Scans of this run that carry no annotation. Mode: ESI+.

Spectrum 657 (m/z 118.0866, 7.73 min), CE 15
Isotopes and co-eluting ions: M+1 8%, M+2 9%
118.085 999
101.659 526

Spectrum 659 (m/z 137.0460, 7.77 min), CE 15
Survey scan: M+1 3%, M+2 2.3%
137.043 999
134.865 119
119.039 143
119.033 281
113.039 214
110.035 285

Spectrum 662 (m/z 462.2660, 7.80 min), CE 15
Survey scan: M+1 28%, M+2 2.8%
462.264 743
337.252 999
319.244 327
319.237 311
227.141 185
225.168 250
223.152 232
213.163 296
211.145 278
209.135 464
208.065 403
199.148 573
187.150 168
185.133 353
183.117 282
171.114 155
161.133 167
159.118 401
157.102 418
147.118 217
145.102 541
143.086 375
133.100 162
129.071 220
128.062 160
126.023 853
119.087 436
105.070 385

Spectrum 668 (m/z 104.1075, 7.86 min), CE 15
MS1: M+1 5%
104.107 999
104.025 54
103.969 36
103.912 34
102.984 36
102.938 56

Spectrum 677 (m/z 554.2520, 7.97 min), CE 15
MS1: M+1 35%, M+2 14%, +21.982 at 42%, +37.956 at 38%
554.244 999
550.297 105
544.284 83
538.237 70
538.114 78
537.238 132
536.242 339
536.230 371
518.240 176
518.225 241
518.215 159
501.225 102
501.203 70
500.221 423
429.236 183
412.229 67
411.227 221
391.754 73
381.228 71
363.196 73
347.214 66
338.240 82
250.126 65
242.021 105
239.184 68
236.074 83
197.024 66
163.984 66

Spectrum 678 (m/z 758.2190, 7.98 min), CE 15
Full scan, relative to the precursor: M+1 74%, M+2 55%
552.953 45
503.106 113
430.090 43
429.091 45
429.082 89
417.028 60
415.038 89
355.068 129
343.016 46
342.015 90
341.017 436
326.967 184
324.988 57
306.318 54
283.049 48
282.052 143
282.043 49
281.052 999
281.045 333
266.998 61
221.086 332
209.032 68
207.033 255
201.934 43
184.075 251
184.069 140
149.045 84
147.066 327

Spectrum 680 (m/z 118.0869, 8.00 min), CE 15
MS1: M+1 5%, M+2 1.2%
118.087 999
116.007 21
110.986 36
104.910 29
103.056 45
103.051 25
102.091 26
102.032 17

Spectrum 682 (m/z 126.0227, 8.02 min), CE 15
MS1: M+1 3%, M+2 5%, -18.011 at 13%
109.039 642
108.615 999
102.498 556

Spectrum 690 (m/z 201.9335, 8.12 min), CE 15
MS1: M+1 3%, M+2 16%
190.089 73
181.979 149
174.090 40
173.068 33
164.976 36
163.969 999
163.817 61
161.953 55
161.118 33
158.058 47
155.061 40
146.942 73
134.056 45
130.099 57
129.104 35
128.068 69
128.049 50
120.929 33
118.036 34
118.018 47
113.106 47
102.094 31
100.016 55
100.008 49

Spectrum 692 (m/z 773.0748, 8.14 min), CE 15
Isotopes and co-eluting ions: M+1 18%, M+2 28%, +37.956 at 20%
525.043 38
523.046 182
400.026 71
399.035 38
398.032 516
274.020 43
273.018 603
148.004 999

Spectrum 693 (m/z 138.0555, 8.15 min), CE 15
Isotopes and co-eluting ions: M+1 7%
138.056 999
125.030 29
124.931 14
123.051 24
121.040 33
120.128 17
120.045 126
119.074 19
115.056 38

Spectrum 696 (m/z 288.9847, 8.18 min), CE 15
204.101 132
165.967 39
164.969 53
163.969 999
161.072 133
147.044 284
119.050 210
119.046 47

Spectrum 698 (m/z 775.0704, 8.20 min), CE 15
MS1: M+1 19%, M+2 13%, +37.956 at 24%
525.043 196
524.052 48
523.049 68
400.027 329
399.036 122
398.034 438
275.014 307
274.022 98
273.019 501
150.000 195
149.006 108
148.004 999

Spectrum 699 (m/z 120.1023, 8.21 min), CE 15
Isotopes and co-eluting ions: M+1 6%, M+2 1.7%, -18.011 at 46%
120.102 152
102.091 999

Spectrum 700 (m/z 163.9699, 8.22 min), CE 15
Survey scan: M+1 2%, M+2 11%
152.066 394
137.073 212
123.067 999
119.052 155
119.049 494
109.060 318
109.049 318
108.052 318

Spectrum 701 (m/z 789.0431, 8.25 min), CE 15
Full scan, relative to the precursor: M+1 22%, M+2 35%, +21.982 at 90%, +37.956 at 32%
541.009 30
539.018 136
416.001 77
415.988 89
415.001 129
413.997 999
288.989 257
288.981 330
165.976 43
163.978 350

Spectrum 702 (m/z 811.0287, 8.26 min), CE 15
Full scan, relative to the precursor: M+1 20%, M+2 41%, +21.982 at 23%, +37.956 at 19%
561.006 41
560.982 38
560.270 32
560.256 31
437.984 79
436.987 92
435.983 713
312.971 102
310.971 778
187.965 34
187.954 72
186.964 38
185.960 999

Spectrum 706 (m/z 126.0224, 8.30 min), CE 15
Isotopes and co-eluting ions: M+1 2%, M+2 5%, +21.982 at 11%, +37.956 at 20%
126.025 999
114.834 365
109.042 603

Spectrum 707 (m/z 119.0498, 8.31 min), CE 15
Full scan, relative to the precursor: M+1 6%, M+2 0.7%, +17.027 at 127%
119.049 244
103.094 310
103.054 186
102.093 936
102.089 999
101.911 163

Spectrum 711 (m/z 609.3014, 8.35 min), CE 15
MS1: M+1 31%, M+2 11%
609.302 999
595.524 12
561.357 8
554.538 11
527.812 12
462.269 11
435.681 13
390.790 14
367.164 8
357.071 11
356.072 8
355.078 26
342.140 9
338.996 8
303.171 31
281.052 21
269.834 18
266.998 13
223.156 8
221.086 30
211.093 8
187.113 9
180.103 171
164.072 9
151.075 10
126.024 29
126.020 13
108.012 12

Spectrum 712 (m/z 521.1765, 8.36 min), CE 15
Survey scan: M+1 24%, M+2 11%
521.176 999
511.990 34
395.259 35
370.159 27
356.171 34
345.175 28
345.148 34
345.138 98
344.038 42
280.118 28
275.004 97
274.994 30
274.008 39
273.004 457
227.952 32
223.996 35
213.127 37
213.121 36
195.070 77
191.036 38
185.079 38
184.073 759
166.059 37
163.966 35
148.005 891
143.093 27
125.001 54
104.107 175

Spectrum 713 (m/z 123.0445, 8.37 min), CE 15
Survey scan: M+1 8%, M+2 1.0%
108.017 999

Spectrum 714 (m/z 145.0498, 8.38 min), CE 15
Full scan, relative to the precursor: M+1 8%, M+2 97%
129.077 53
128.061 131
120.054 208
119.051 999
112.020 161
105.035 83
103.054 56
101.040 44

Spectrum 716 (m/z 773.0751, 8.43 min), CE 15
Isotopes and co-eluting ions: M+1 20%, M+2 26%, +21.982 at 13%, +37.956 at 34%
523.047 181
400.029 74
399.034 65
398.033 551
275.019 32
273.018 624
150.000 55
148.004 999

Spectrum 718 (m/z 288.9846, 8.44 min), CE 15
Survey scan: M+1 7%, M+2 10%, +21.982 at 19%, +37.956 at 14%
204.106 56
204.099 76
181.981 33
175.077 30
167.962 32
165.966 74
163.969 999
148.052 45
148.046 40
147.045 437
119.050 160

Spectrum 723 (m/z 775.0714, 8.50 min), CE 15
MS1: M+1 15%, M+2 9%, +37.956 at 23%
525.043 120
524.047 33
523.046 93
400.029 224
399.038 48
399.029 41
398.032 275
275.015 186
274.018 75
273.019 455
150.000 114
149.007 69
148.005 999

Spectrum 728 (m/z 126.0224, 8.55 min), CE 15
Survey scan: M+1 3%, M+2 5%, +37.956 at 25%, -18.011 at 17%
120.094 434
116.109 555
113.078 611
112.110 444
106.107 472
105.976 999
103.949 389

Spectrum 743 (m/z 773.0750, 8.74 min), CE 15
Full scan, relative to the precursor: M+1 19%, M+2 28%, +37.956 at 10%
523.047 175
400.029 55
399.033 37
398.034 402
273.018 539
148.005 999

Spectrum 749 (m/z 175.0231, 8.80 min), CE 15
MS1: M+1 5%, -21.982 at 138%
151.057 666
147.175 500
147.092 444
142.063 222
136.075 444
136.041 375
134.045 194
133.066 291
130.068 361
111.057 999

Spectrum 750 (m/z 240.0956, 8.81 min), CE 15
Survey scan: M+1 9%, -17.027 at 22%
197.135 361
196.102 421
193.107 700
184.101 514
181.059 423
180.061 449
175.087 372
172.115 350
168.104 999
168.097 445
167.083 359
166.104 380
166.088 591
153.066 460
152.082 449
138.024 667
137.072 488
136.080 748
133.075 689
130.050 744
128.108 973
125.072 842
122.085 743
121.077 470
115.054 416
114.055 349
112.042 361
109.076 711

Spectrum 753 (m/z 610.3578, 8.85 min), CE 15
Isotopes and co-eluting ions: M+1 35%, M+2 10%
309.201 42
308.197 273
306.179 35
303.170 102
183.113 130
181.106 117
181.097 92
180.102 999
169.097 69
166.087 38
165.102 33
138.092 65

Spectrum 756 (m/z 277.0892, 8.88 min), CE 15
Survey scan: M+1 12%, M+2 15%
277.090 59
258.135 101
244.119 194
242.104 52
230.139 151
216.124 270
202.048 118
201.047 999
199.031 52
198.114 74
183.037 161
171.036 172
164.075 59
161.067 77
152.111 54
147.090 77
128.070 60
128.060 61
127.035 129
127.030 88
126.026 48
123.083 57
120.081 63
116.069 48
114.057 58
112.077 128
112.038 178
110.060 71

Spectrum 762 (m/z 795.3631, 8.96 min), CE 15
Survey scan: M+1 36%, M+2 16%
795.368 999
795.351 611
780.353 27
780.332 37
779.334 44
778.374 24
778.335 264
751.391 26
707.353 46
706.342 29
683.327 23
682.331 38
682.312 36
681.327 146
681.304 33
680.335 26
676.308 42
675.306 46
664.321 29
663.309 36
635.317 74
491.985 25
411.236 24
385.078 24
283.262 27
280.174 29
181.095 30
169.986 24

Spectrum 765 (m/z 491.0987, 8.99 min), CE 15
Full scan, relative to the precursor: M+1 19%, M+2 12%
491.098 999
448.666 28
436.042 28
414.122 25
408.056 341
392.061 174
376.981 45
376.969 40
354.120 27
332.986 81
320.986 305
320.044 57
304.993 363
268.051 134
235.014 34
229.153 27
224.063 40
224.058 24
223.054 121
222.046 85
208.976 24
207.029 58
207.021 198
186.109 26
180.983 37
164.988 176
163.978 36
130.052 27

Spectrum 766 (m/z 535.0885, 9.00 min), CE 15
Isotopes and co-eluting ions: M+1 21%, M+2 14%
493.099 133
492.108 101
492.099 102
492.090 66
491.099 999
320.046 31

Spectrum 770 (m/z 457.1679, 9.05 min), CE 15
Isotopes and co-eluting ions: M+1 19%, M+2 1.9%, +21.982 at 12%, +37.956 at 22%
326.110 91
310.115 115
230.096 171
186.106 347
186.086 38
185.097 224
184.091 999
127.033 273
126.025 30
113.108 95

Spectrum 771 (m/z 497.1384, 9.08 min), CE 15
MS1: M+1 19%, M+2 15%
270.049 116
269.053 116
268.051 999
224.062 77
209.039 67
208.977 33
194.015 51
187.108 33
186.106 241
180.983 156
166.986 46
164.989 259
148.040 49
130.050 98
127.033 82

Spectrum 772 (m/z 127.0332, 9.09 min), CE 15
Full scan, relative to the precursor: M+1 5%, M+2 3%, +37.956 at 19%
127.034 999
101.026 57
100.022 65

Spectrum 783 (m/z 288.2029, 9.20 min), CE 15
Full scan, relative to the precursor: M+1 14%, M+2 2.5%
288.201 197
273.123 80
253.160 82
208.145 63
199.120 83
196.058 64
188.954 54
186.112 51
183.092 89
182.051 53
175.119 999
168.033 172
164.035 95
159.031 62
158.093 315
157.106 67
156.116 62
156.112 61
147.044 59
141.067 74
138.020 85
130.098 217
126.022 100
116.076 58
116.072 379
112.088 142
107.050 59
100.075 124

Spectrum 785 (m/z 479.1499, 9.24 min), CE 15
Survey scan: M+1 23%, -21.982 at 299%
392.086 93
376.090 194
337.250 167
332.097 85
319.241 98
305.015 445
291.015 131
290.020 106
289.019 947
253.082 87
252.076 999
215.139 83
209.129 87
208.086 207
207.077 131
193.064 160
191.051 331
191.046 241
186.107 503
178.041 562
165.009 289
164.004 147
162.995 114
149.015 641
148.007 170
127.033 184
126.022 219
119.084 97

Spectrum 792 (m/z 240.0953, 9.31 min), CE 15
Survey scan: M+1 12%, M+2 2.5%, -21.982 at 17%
233.811 649
213.073 525
209.095 624
200.116 437
197.101 500
196.097 858
196.062 487
195.112 874
193.110 649
184.093 375
182.229 449
178.067 432
178.053 449
168.082 437
168.066 449
167.117 612
151.044 406
149.074 762
141.014 778
137.076 574
133.075 598
127.055 437
126.090 562
125.072 412
120.068 436
112.052 662
110.071 999
109.076 524

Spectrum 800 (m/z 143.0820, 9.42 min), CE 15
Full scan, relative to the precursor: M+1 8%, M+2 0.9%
143.084 999
143.080 850
139.105 511
135.981 175
135.168 122
130.905 290
126.976 595
124.006 153
123.105 191
122.837 351
121.107 126
120.031 458
118.885 206
114.990 557
112.025 359
109.076 305
105.096 939
103.901 206
101.075 616
101.053 145

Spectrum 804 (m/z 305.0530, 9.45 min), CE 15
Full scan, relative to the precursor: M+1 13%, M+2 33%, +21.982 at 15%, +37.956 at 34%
290.182 66
289.210 82
263.085 64
258.146 84
248.059 66
242.113 118
228.119 62
212.236 999
202.117 66
187.123 100
180.098 74
175.078 64
168.105 62
160.042 158
159.079 56
156.064 68
155.118 94
144.067 260
144.062 76
141.102 70
131.062 84
130.085 60
121.030 88
120.058 62
119.117 60
116.018 98
114.037 160
112.114 128

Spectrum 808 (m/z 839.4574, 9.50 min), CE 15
837.017 771
812.611 462
812.461 472
803.191 357
801.416 360
798.672 459
759.116 476
759.093 394
688.324 395
686.635 363
671.768 510
654.875 427
605.028 350
544.953 363
543.955 389
414.208 363
330.146 506
328.128 433
310.929 739
281.903 376
243.945 523
226.150 561
217.083 354
213.157 370
201.122 389
176.876 529
170.093 421
120.080 999

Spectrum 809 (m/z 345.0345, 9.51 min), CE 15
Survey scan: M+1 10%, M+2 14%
345.030 413
301.120 204
289.118 241
256.260 241
241.233 382
227.971 599
224.122 173
211.209 315
208.144 234
189.899 278
186.103 185
185.962 210
183.041 210
174.898 179
169.064 228
168.965 197
160.094 173
152.034 999
146.060 302
136.085 247
136.061 376
126.027 185
122.069 278
119.088 438
119.043 216
110.035 191
108.044 454
108.011 265

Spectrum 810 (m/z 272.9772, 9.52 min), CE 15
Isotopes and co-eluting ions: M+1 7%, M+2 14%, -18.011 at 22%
265.974 400
258.074 614
245.151 642
228.122 385
218.034 557
216.118 514
202.142 457
202.079 657
199.029 485
189.936 400
187.112 400
187.100 385
186.074 557
174.056 585
173.051 527
171.082 428
161.095 457
140.018 385
137.094 642
136.942 999
129.082 528
126.052 442
118.063 899
114.056 457
112.039 628
110.092 485
110.060 384
110.007 928

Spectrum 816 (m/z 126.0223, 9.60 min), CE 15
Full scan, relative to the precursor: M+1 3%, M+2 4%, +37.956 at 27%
117.988 999

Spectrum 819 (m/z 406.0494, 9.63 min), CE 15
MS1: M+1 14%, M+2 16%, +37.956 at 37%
406.047 999
403.938 228
390.103 160
388.366 142
363.043 148
339.133 148
319.027 204
314.017 210
310.025 265
291.016 284
279.005 154
249.002 241
246.180 271
243.133 197
238.157 185
223.861 142
216.143 241
213.121 142
207.924 302
176.878 167
163.026 346
160.880 228
150.947 142
143.904 271
126.088 185
126.056 147
120.078 191
116.072 148

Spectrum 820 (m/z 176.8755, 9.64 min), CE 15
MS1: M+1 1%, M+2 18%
176.874 502
162.588 999
155.881 938
132.888 502

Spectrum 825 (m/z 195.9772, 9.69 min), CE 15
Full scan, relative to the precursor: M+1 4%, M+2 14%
180.111 879
165.069 599
133.894 999

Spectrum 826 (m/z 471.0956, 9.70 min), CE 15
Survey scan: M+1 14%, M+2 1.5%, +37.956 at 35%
178.873 271
176.876 999

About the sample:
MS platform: Waters SYNAPT G2-S
